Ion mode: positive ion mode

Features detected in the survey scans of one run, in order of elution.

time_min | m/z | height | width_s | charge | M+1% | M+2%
9.79 | 149.931 | 2.2e1 | 18 | - | - | -
9.79 | 391.280 | 1.7e1 | 9 | - | - | -
9.79 | 112.517 | 1.6e1 | 11 | - | - | -
9.79 | 250.861 | 1.2e1 | 11 | - | - | -
9.79 | 155.975 | 1.1e1 | 23 | - | - | -
9.79 | 161.967 | 5.1e0 | 10 | - | - | -
9.81 | 159.963 | 1.0e1 | 17 | - | - | -
9.83 | 135.929 | 7.1e0 | 7 | - | - | -
9.83 | 101.095 | 5.4e0 | 11 | - | - | -
9.85 | 165.976 | 6.1e0 | 11 | - | - | -
9.86 | 102.955 | 9.1e0 | 8 | - | - | -
9.88 | 149.937 | 1.8e1 | 11 | - | - | -
9.88 | 281.052 | 1.4e1 | 7 | - | - | -
9.88 | 116.972 | 1.1e1 | 8 | - | - | -
9.88 | 284.911 | 1.0e1 | 6 | - | - | -
9.88 | 100.355 | 9.1e0 | 8 | - | - | -
9.88 | 102.089 | 8.7e0 | 6 | - | - | -
9.88 | 402.765 | 6.1e0 | 6 | - | - | -
9.91 | 109.968 | 2.1e1 | 65 | - | - | -
9.91 | 283.844 | 6.1e0 | 10 | - | - | -
9.95 | 178.992 | 2.0e1 | 8 | - | - | -
9.95 | 101.072 | 1.4e1 | 8 | - | - | -
9.95 | 100.157 | 9.1e0 | 8 | - | - | -
9.96 | 181.925 | 2.4e1 | 11 | - | - | -
9.96 | 101.069 | 1.6e1 | 23 | - | - | -
9.96 | 287.845 | 5.1e0 | 7 | - | - | -
9.96 | 100.572 | 4.9e0 | 6 | - | - | -
9.98 | 184.922 | 2.4e1 | 10 | - | - | -
9.98 | 106.908 | 8.1e0 | 10 | - | - | -
9.98 | 281.854 | 5.1e0 | 6 | - | - | -
10.00 | 185.984 | 1.8e1 | 18 | - | - | -
10.00 | 101.674 | 7.1e0 | 7 | - | - | -
10.02 | 149.022 | 1.2e1 | 9 | - | - | -
10.03 | 252.855 | 1.2e1 | 12 | - | - | -
10.05 | 223.058 | 9.9e0 | 12 | - | - | -
10.05 | 108.903 | 7.1e0 | 6 | - | - | -
10.07 | 100.616 | 6.8e0 | 6 | - | - | -
10.08 | 100.223 | 5.1e0 | 10 | - | - | -
10.10 | 112.518 | 1.0e1 | 18 | - | - | -
10.10 | 211.432 | 9.1e0 | 14 | - | - | -
10.10 | 177.055 | 5.1e0 | 8 | - | - | -
10.12 | 346.289 | 2.3e1 | 5 | - | - | -
10.12 | 108.963 | 1.9e1 | 20 | - | - | -
10.12 | 110.980 | 1.1e1 | 6 | - | - | -
10.15 | 124.958 | 1.6e1 | 7 | - | - | -
10.15 | 133.935 | 6.2e0 | 10 | - | - | -
10.15 | 254.869 | 6.2e0 | 7 | - | - | -
10.17 | 128.949 | 2.0e1 | 7 | - | - | -
10.17 | 189.928 | 1.4e1 | 13 | - | - | -
10.17 | 179.070 | 1.0e1 | 17 | - | - | -
10.19 | 183.921 | 1.5e1 | 7 | - | - | -
10.19 | 111.969 | 1.1e1 | 15 | - | - | -
10.19 | 108.902 | 8.1e0 | 6 | - | - | -
10.20 | 130.966 | 2.4e1 | 20 | - | - | -
10.20 | 245.881 | 1.8e1 | 6 | - | - | -
10.24 | 185.925 | 2.0e1 | 8 | - | - | -
10.24 | 281.047 | 1.5e1 | 9 | - | - | -
10.24 | 155.004 | 1.3e1 | 7 | - | - | -
10.24 | 371.169 | 1.2e1 | 5 | - | - | -
10.24 | 100.072 | 9.1e0 | 12 | - | - | -
10.25 | 135.968 | 2.3e1 | 22 | - | - | -
10.25 | 337.227 | 2.1e1 | 9 | - | - | -
10.25 | 199.170 | 1.3e1 | 9 | - | - | -
10.25 | 100.653 | 4.1e0 | 7 | - | - | -
10.27 | 102.008 | 1.2e1 | 41 | - | - | -
10.27 | 102.092 | 1.1e1 | 17 | - | - | -
10.27 | 111.114 | 9.1e0 | 9 | - | - | -
10.29 | 153.128 | 2.1e1 | 17 | - | - | -
10.32 | 112.514 | 2.4e1 | 8 | - | - | -
10.32 | 185.988 | 1.5e1 | 18 | - | - | -
10.32 | 133.086 | 9.1e0 | 9 | - | - | -
10.32 | 296.875 | 8.2e0 | 8 | - | - | -
10.32 | 176.971 | 5.8e0 | 9 | - | - | -
10.34 | 103.962 | 1.7e1 | 7 | - | - | -
10.34 | 417.174 | 1.3e1 | 9 | - | - | -
10.34 | 106.909 | 1.1e1 | 6 | - | - | -
10.34 | 121.099 | 1.1e1 | 10 | - | - | -
10.34 | 156.959 | 6.1e0 | 6 | - | - | -
10.36 | 151.093 | 2.3e1 | 8 | - | - | -
10.36 | 341.267 | 2.3e1 | 9 | - | - | -
10.36 | 111.972 | 1.2e1 | 4 | - | - | -
10.37 | 112.962 | 2.5e1 | 7 | - | - | -
10.37 | 381.261 | 2.2e1 | 12 | - | - | -
10.37 | 183.924 | 1.6e1 | 7 | - | - | -
10.37 | 286.900 | 6.1e0 | 11 | - | - | -
10.39 | 245.879 | 2.1e1 | 12 | - | - | -
10.39 | 108.961 | 1.7e1 | 24 | - | - | -
10.39 | 158.000 | 1.5e1 | 19 | - | - | -
10.39 | 126.970 | 1.3e1 | 6 | - | - | -
10.41 | 112.957 | 2.4e1 | 15 | - | - | -
10.41 | 181.926 | 1.8e1 | 20 | - | - | -
10.41 | 128.033 | 9.1e0 | 11 | - | - | -
10.42 | 119.959 | 1.8e1 | 23 | - | - | -
10.42 | 258.891 | 1.4e1 | 10 | - | - | -
10.44 | 429.181 | 1.4e1 | 8 | - | - | -
10.44 | 250.861 | 1.4e1 | 6 | - | - | -
10.44 | 186.918 | 1.2e1 | 7 | - | - | -
10.44 | 100.737 | 6.1e0 | 7 | - | - | -
10.46 | 142.988 | 2.3e1 | 14 | - | - | -
10.46 | 260.885 | 1.1e1 | 10 | - | - | -
